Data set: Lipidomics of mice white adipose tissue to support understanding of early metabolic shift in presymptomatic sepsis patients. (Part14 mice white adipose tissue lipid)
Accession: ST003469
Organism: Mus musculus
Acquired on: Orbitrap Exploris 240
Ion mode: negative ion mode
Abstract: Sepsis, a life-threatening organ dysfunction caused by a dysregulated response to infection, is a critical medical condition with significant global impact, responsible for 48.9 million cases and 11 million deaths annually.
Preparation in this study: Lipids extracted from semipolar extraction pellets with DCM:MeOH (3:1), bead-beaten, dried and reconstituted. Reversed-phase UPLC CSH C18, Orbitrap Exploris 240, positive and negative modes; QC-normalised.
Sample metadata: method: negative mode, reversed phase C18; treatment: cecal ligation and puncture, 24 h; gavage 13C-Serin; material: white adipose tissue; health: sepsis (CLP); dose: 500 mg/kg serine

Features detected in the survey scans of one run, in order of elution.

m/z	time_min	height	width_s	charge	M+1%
571.973	1.33	2.0e5	5	1	42
618.309	1.33	1.6e5	3	-	-
780.264	1.33	1.3e5	4	1	44
634.333	1.34	6.4e5	4	1	29
551.983	1.34	6.2e5	4	1	43
696.304	1.34	5.5e5	4	1	36
426.031	1.34	5.0e5	5	1	21
506.325	1.34	3.5e5	4	1	24
582.001	1.34	3.1e5	5	1	54
489.258	1.34	2.2e5	4	-	-
556.317	1.34	2.2e5	4	1	49
711.269	1.34	2.0e5	4	-	-
1087.694	1.34	1.6e5	3	-	-
712.276	1.34	1.6e5	4	-	-
494.244	1.34	1.5e5	8	1	27
702.321	1.34	1.5e5	4	-	-
526.091	1.34	1.4e5	3	-	-
533.058	1.35	6.1e5	4	1	49
463.095	1.35	5.8e5	3	1	39
608.318	1.35	5.4e5	4	1	41
670.288	1.35	5.4e5	4	1	31
480.309	1.35	4.5e5	4	1	30
499.072	1.35	4.0e5	3	1	40
656.250	1.35	3.0e5	3	1	44
1061.677	1.35	3.0e5	3	1	60
530.023	1.35	2.7e5	5	1	38
509.100	1.35	2.2e5	3	-	-
593.393	1.35	2.0e5	6	-	-
742.182	1.35	1.9e5	3	1	60
563.069	1.35	1.8e5	4	1	50
203.074	1.35	1.8e5	10	-	-
1035.663	1.35	1.8e5	3	-	-
445.213	1.35	1.8e5	3	-	-
347.171	1.35	1.7e5	3	-	-
592.292	1.35	1.7e5	4	-	-
592.022	1.35	1.7e5	3	1	49
346.018	1.35	1.7e5	37	-	-
579.062	1.35	1.3e5	3	-	-
298.046	1.36	8.0e5	4	-	-
221.025	1.36	6.6e5	21	1	9
299.043	1.36	5.4e5	4	1	16
738.276	1.36	2.1e5	5	1	46
422.267	1.36	1.8e5	4	-	-
425.155	1.36	1.7e5	3	-	-
685.253	1.36	1.7e5	4	1	56
435.184	1.36	1.5e5	3	-	-
231.931	1.36	1.5e5	11	-	-
528.309	1.37	9.1e5	4	1	29
256.955	1.37	8.0e5	69	-	-
493.242	1.37	5.1e5	40	-	-
239.903	1.37	1.3e5	68	-	-
591.986	1.38	7.0e5	3	1	49
225.008	1.38	3.9e5	4	-	-
522.086	1.38	2.7e5	3	1	36
563.033	1.40	7.2e5	3	1	40
581.957	1.40	6.0e5	3	1	49
493.133	1.40	4.4e5	4	1	34
447.064	1.40	3.9e5	5	1	43
512.057	1.40	3.3e5	4	-	-
377.164	1.40	1.8e5	5	-	-
514.054	1.40	1.5e5	5	-	-
903.133	1.41	2.6e5	3	1	62
902.131	1.41	2.2e5	3	-	-
798.226	1.41	2.0e5	3	1	70
502.028	1.41	1.4e5	4	-	-
504.028	1.41	1.3e5	3	-	-
203.087	1.42	5.8e5	4	-	-
623.028	1.42	2.6e5	5	1	39
635.000	1.42	2.4e5	5	1	44
608.252	1.42	2.2e5	4	-	-
633.000	1.42	1.9e5	5	-	-
688.039	1.42	1.8e5	5	1	49
582.236	1.42	1.7e5	3	-	-
546.281	1.42	1.5e5	5	-	-
634.001	1.42	1.5e5	4	-	-
703.348	1.42	1.5e5	3	-	-
640.017	1.42	1.4e5	5	-	-
882.277	1.42	1.3e5	3	-	-
589.977	1.43	9.1e5	5	1	33
645.992	1.43	8.8e5	5	1	49
1012.126	1.43	8.1e5	3	1	89
604.042	1.43	8.1e5	4	1	33
594.014	1.43	6.2e5	5	1	45
627.067	1.43	4.7e5	4	1	44
224.027	1.43	4.5e5	3	-	-
993.202	1.43	4.2e5	3	1	76
225.025	1.43	4.1e5	3	-	-
240.059	1.43	3.7e5	4	-	-
241.056	1.43	3.1e5	5	-	-
620.091	1.43	2.9e5	4	-	-
549.091	1.43	2.7e5	5	1	36
497.092	1.43	2.3e5	3	-	-
593.097	1.43	2.2e5	4	1	39
572.383	1.43	2.1e5	3	-	-
507.120	1.43	2.1e5	3	1	45
975.155	1.43	2.1e5	3	-	-
974.155	1.43	2.0e5	3	-	-
645.072	1.43	1.9e5	5	-	-
650.045	1.43	1.8e5	4	-	-
698.068	1.43	1.6e5	5	-	-
632.000	1.43	1.5e5	5	-	-
663.997	1.43	1.4e5	5	1	66
641.018	1.43	1.3e5	4	-	-
621.091	1.44	4.2e5	4	1	55
463.095	1.44	4.0e5	3	-	-
760.209	1.44	3.9e5	3	-	-
750.183	1.44	3.2e5	3	1	56
619.016	1.44	2.8e5	5	1	50
674.026	1.44	2.8e5	5	1	63
731.257	1.44	2.6e5	3	-	-
509.100	1.44	2.0e5	3	-	-
583.985	1.44	1.8e5	5	1	43
623.954	1.44	1.8e5	5	-	-
487.113	1.44	1.7e5	5	-	-
499.091	1.44	1.4e5	3	-	-
556.302	1.45	2.4e5	3	-	-
608.987	1.46	1.6e5	5	-	-
621.956	1.46	1.4e5	5	-	-
485.338	1.48	5.9e5	4	1	27
444.069	1.48	1.4e5	5	-	-
446.066	1.48	1.3e5	3	-	-
408.092	1.49	4.0e5	4	1	23
677.981	1.50	6.4e5	3	-	-
506.289	1.50	4.7e5	4	1	30
591.987	1.51	8.4e5	3	1	39
581.958	1.51	8.0e5	4	1	45
563.033	1.51	8.0e5	4	1	39
462.080	1.51	5.5e5	4	1	21
447.064	1.51	3.4e5	3	-	-
225.008	1.51	3.4e5	3	-	-
417.207	1.51	2.3e5	3	1	24
466.074	1.51	1.5e5	4	1	25
571.929	1.51	1.5e5	5	1	51
436.132	1.51	1.5e5	3	-	-
524.336	1.53	4.3e5	5	1	37
261.892	1.57	1.3e5	34	-	-
655.061	1.58	2.1e5	4	1	55
673.987	1.58	2.1e5	3	1	47
684.015	1.58	1.3e5	3	1	50
681.296	1.58	1.3e5	4	1	35
502.137	1.59	1.6e5	31	1	28
554.346	1.60	1.6e5	8	1	29
219.175	1.66	3.1e5	5	1	15
234.761	1.66	1.9e5	42	-	-
230.766	1.66	1.4e5	42	-	-
232.764	1.67	2.4e5	38	-	-
618.158	1.68	1.5e5	4	1	25
683.057	1.69	2.1e5	3	1	50
567.088	1.69	1.4e5	3	1	54
217.866	1.70	2.6e5	32	-	-
462.299	1.71	2.6e5	4	1	23
229.874	1.71	2.0e5	55	-	-
219.845	1.73	6.7e5	32	-	-
215.868	1.73	3.7e5	33	-	-
221.842	1.74	4.6e5	32	-	-
417.188	1.74	3.7e5	4	1	23
533.041	1.74	2.0e5	3	1	40
598.007	1.79	1.9e5	10	-	-
341.049	1.80	3.0e5	34	-	-
490.002	1.80	1.4e5	3	1	27
255.822	1.80	1.3e5	32	-	-
481.969	1.81	9.4e5	4	1	31
445.079	1.81	4.3e5	4	-	-
207.837	1.81	3.8e5	32	-	-
541.981	1.81	3.5e5	3	1	31
205.840	1.81	3.4e5	32	-	-
516.079	1.81	3.0e5	3	1	44
506.050	1.81	2.3e5	4	1	40
485.964	1.81	2.2e5	4	1	28
552.009	1.81	2.0e5	4	1	40
581.994	1.82	2.8e5	4	1	49
607.077	1.82	1.4e5	5	1	52
209.834	1.82	1.4e5	24	-	-
563.069	1.84	2.7e5	3	1	41
626.002	1.84	1.7e5	5	1	56
446.085	1.88	5.1e5	4	1	20
401.212	1.88	1.8e5	4	1	18
450.081	1.88	1.8e5	7	-	-
666.005	1.88	1.5e5	4	1	47
655.976	1.88	1.5e5	3	1	61
420.137	1.88	1.4e5	4	1	20
414.102	1.88	1.4e5	4	-	-
239.949	1.90	1.9e5	34	-	-
636.349	1.92	1.6e5	5	1	42
698.319	1.92	1.3e5	5	1	31
438.059	1.93	4.9e5	4	1	24
439.191	1.93	1.8e5	4	1	22
442.052	1.93	1.5e5	3	1	25
406.145	1.93	1.4e5	3	-	-
489.174	1.93	1.4e5	4	1	24
277.217	1.93	1.4e5	3	-	-
229.921	1.96	1.8e5	32	-	-
441.301	1.97	1.4e5	4	1	27
577.084	1.98	5.2e5	4	1	43
596.009	1.98	5.2e5	4	1	40
606.038	1.98	2.8e5	7	-	-
637.053	1.98	2.0e5	5	1	45
655.976	1.98	1.7e5	3	-	-
585.981	1.98	1.7e5	3	-	-
657.974	1.98	1.4e5	3	-	-
587.979	1.98	1.4e5	2	-	-
697.974	2.00	7.3e5	4	1	55
749.045	2.00	2.2e5	5	1	59
738.016	2.00	2.0e5	6	-	-
740.014	2.00	1.7e5	5	-	-
299.026	2.00	1.6e5	8	-	-
1142.240	2.01	9.6e5	3	1	85
1141.239	2.01	8.1e5	3	-	-
695.976	2.01	6.4e5	3	1	53
203.087	2.01	5.3e5	5	-	-
658.005	2.01	4.5e5	5	1	48
695.110	2.01	4.3e5	4	-	-
625.105	2.01	4.3e5	4	1	47
667.116	2.01	3.7e5	5	1	42
683.004	2.01	3.2e5	4	1	61
696.111	2.01	3.1e5	3	1	43
693.035	2.01	3.0e5	5	-	-
1122.192	2.01	2.6e5	4	1	101
203.074	2.01	2.6e5	5	-	-
694.034	2.01	2.5e5	5	1	40
714.035	2.01	1.7e5	5	1	71
707.018	2.01	1.6e5	6	-	-
743.136	2.01	1.6e5	5	-	-
201.071	2.01	1.5e5	5	-	-
294.885	2.01	1.3e5	9	-	-
240.059	2.02	9.7e5	5	-	-
571.111	2.02	9.2e5	5	1	43
720.011	2.02	8.1e5	5	1	62
241.056	2.02	7.0e5	5	-	-
668.033	2.02	6.9e5	5	1	51
224.027	2.02	6.3e5	5	-	-
730.039	2.02	5.6e5	5	1	64
701.086	2.02	4.0e5	5	1	57
719.092	2.02	3.6e5	4	1	67
561.131	2.02	3.4e5	4	1	41
623.109	2.02	3.2e5	5	1	32
748.044	2.02	2.6e5	5	-	-
709.020	2.02	2.1e5	5	-	-
371.066	2.02	2.0e5	8	-	-
255.770	2.02	1.6e5	5	-	-
687.017	2.02	1.6e5	5	-	-
625.031	2.02	1.5e5	5	-	-
762.058	2.02	1.5e5	6	-	-
705.017	2.02	1.3e5	4	-	-
225.025	2.03	5.2e5	5	-	-
297.047	2.03	5.1e5	5	-	-
678.062	2.03	3.9e5	5	1	69
607.136	2.03	2.6e5	3	1	58
610.267	2.03	2.4e5	3	1	42
708.019	2.03	2.1e5	4	-	-
570.846	2.03	1.8e5	34	-	-
681.025	2.03	1.6e5	5	-	-
711.020	2.03	1.5e5	4	-	-
706.016	2.03	1.5e5	5	-	-
678.025	2.03	1.4e5	5	-	-
739.015	2.03	1.3e5	5	-	-
962.290	2.04	3.1e5	3	1	85
952.263	2.04	3.1e5	4	1	83
933.338	2.04	3.0e5	3	1	67
548.297	2.04	2.4e5	3	-	-
697.047	2.04	1.6e5	6	-	-
488.074	2.05	3.6e5	4	1	30
889.369	2.05	2.2e5	3	1	69
489.207	2.05	2.0e5	3	1	30
498.103	2.05	1.9e5	3	-	-
445.239	2.06	5.4e5	3	1	30
474.192	2.06	5.1e5	5	1	29
523.062	2.06	2.7e5	3	1	52
458.128	2.06	2.4e5	4	-	-
417.244	2.08	2.1e5	3	-	-
436.124	2.08	1.6e5	9	-	-
219.845	2.12	6.0e5	6	-	-
221.843	2.12	3.8e5	6	-	-
207.837	2.12	3.0e5	5	-	-
577.085	2.12	1.8e5	5	1	55
596.010	2.12	1.7e5	4	1	54
502.137	2.13	1.5e5	7	-	-
346.018	2.14	1.3e5	6	-	-
494.105	2.15	6.3e5	3	1	23
517.240	2.15	1.8e5	3	-	-
477.141	2.15	1.5e5	3	-	-
671.099	2.15	1.5e5	3	-	-
672.100	2.15	1.4e5	3	1	69
371.066	2.16	3.6e5	8	1	33
595.099	2.16	1.8e5	4	1	49
495.221	2.18	2.6e5	7	1	24
203.087	2.18	2.3e5	7	-	-
353.200	2.18	1.3e5	5	-	-
421.226	2.19	8.4e5	5	1	25
339.200	2.19	7.3e5	5	1	19
752.510	2.19	6.3e5	3	1	40
604.150	2.19	5.2e5	5	1	29
297.153	2.19	5.1e5	5	1	22
265.148	2.19	4.0e5	5	-	-
735.520	2.19	3.8e5	3	1	32
277.184	2.19	3.5e5	5	1	23
542.179	2.19	3.1e5	6	1	31
291.200	2.19	3.0e5	4	1	12
320.886	2.19	2.8e5	10	1	9
429.266	2.19	2.6e5	7	1	27
787.427	2.19	2.5e5	3	1	40
784.426	2.19	2.0e5	3	-	-
293.179	2.19	1.9e5	5	1	25
786.428	2.19	1.9e5	3	-	-
785.426	2.19	1.9e5	3	-	-
620.122	2.19	1.7e5	5	1	41
309.174	2.19	1.6e5	5	1	22
734.107	2.19	1.6e5	5	-	-
1358.053	2.19	1.5e5	3	1	53
365.246	2.19	1.5e5	3	1	31
305.216	2.19	1.5e5	5	-	-
751.514	2.19	1.3e5	3	-	-
310.931	2.19	1.3e5	58	-	-
474.192	2.20	8.0e5	5	1	24
530.325	2.20	7.1e5	5	1	33
417.244	2.20	6.7e5	6	1	25
672.137	2.20	4.1e5	5	1	29
683.504	2.20	2.6e5	4	1	45
513.226	2.20	1.9e5	5	1	28
740.124	2.20	1.8e5	5	-	-
803.396	2.21	2.7e5	5	1	80
801.399	2.21	2.4e5	5	1	64
248.900	2.21	1.5e5	7	-	-
464.163	2.23	9.4e5	8	1	26
458.128	2.23	5.0e5	4	1	22
452.139	2.23	3.0e5	5	1	18
437.099	2.23	1.5e5	3	-	-
439.097	2.23	1.3e5	3	-	-
507.121	2.24	6.9e5	4	1	40
299.026	2.24	6.4e5	3	-	-
494.105	2.24	5.0e5	4	1	22
465.207	2.24	4.5e5	4	1	29
557.059	2.24	4.0e5	3	1	54
524.082	2.24	3.3e5	4	1	23
432.161	2.24	1.8e5	4	1	33
437.212	2.24	1.8e5	4	1	21
517.240	2.24	1.5e5	5	1	19
433.190	2.24	1.3e5	4	-	-
464.074	2.25	4.8e5	5	1	26
474.103	2.25	4.7e5	4	1	25
635.075	2.25	3.1e5	4	1	61
494.161	2.25	3.0e5	4	1	31
484.132	2.25	2.8e5	4	-	-
666.005	2.25	2.2e5	4	1	46
515.190	2.25	1.8e5	4	1	31
468.068	2.25	1.5e5	4	-	-
300.026	2.25	1.4e5	3	-	-
655.976	2.26	2.0e5	4	1	40
637.049	2.26	1.9e5	4	1	38
447.064	2.29	5.9e5	3	1	35
424.124	2.29	2.0e5	4	1	22
785.092	2.29	1.8e5	4	1	62
651.105	2.30	2.8e5	9	1	55
682.034	2.30	1.9e5	3	1	23
805.992	2.30	1.4e5	5	1	67
502.137	2.30	1.3e5	7	-	-
672.005	2.31	2.0e5	3	1	42
653.079	2.31	1.7e5	4	1	56
341.049	2.33	2.5e5	8	-	-
232.764	2.34	2.4e5	30	-	-
549.090	2.35	5.4e5	3	1	49
583.985	2.35	5.0e5	3	-	-
608.987	2.35	3.3e5	3	-	-
619.016	2.35	2.9e5	3	1	48
591.137	2.35	2.6e5	3	-	-
645.073	2.35	2.6e5	2	-	-
253.772	2.35	1.7e5	2	-	-
294.885	2.35	1.4e5	3	-	-
594.014	2.36	6.4e5	3	1	48
464.314	2.36	5.2e5	5	-	-
645.992	2.36	4.5e5	4	1	65
635.001	2.36	2.6e5	3	-	-
627.067	2.36	2.4e5	3	-	-
610.062	2.36	2.3e5	4	-	-
633.000	2.36	1.9e5	3	-	-
255.771	2.36	1.9e5	3	-	-
657.022	2.36	1.8e5	3	-	-
553.009	2.36	1.7e5	3	-	-
621.091	2.36	1.6e5	3	-	-
524.112	2.37	7.2e5	4	1	45
811.319	2.37	5.9e5	3	-	-
533.118	2.37	4.2e5	4	-	-
203.074	2.37	4.0e5	5	-	-
551.012	2.37	3.0e5	3	-	-
656.021	2.37	2.6e5	5	-	-
604.043	2.37	2.6e5	3	1	61
534.118	2.37	2.4e5	5	-	-
234.761	2.37	1.9e5	10	-	-
365.883	2.37	1.8e5	12	-	-
310.857	2.37	1.4e5	10	-	-
322.887	2.37	1.4e5	8	-	-
203.087	2.38	8.6e5	5	-	-
502.084	2.38	2.9e5	7	-	-
201.071	2.38	2.6e5	5	-	-
371.065	2.38	2.0e5	5	-	-
221.889	2.38	2.0e5	9	-	-
418.071	2.38	1.9e5	5	-	-
638.833	2.38	1.5e5	8	-	-
417.071	2.40	3.3e5	5	-	-
460.132	2.40	3.2e5	4	-	-
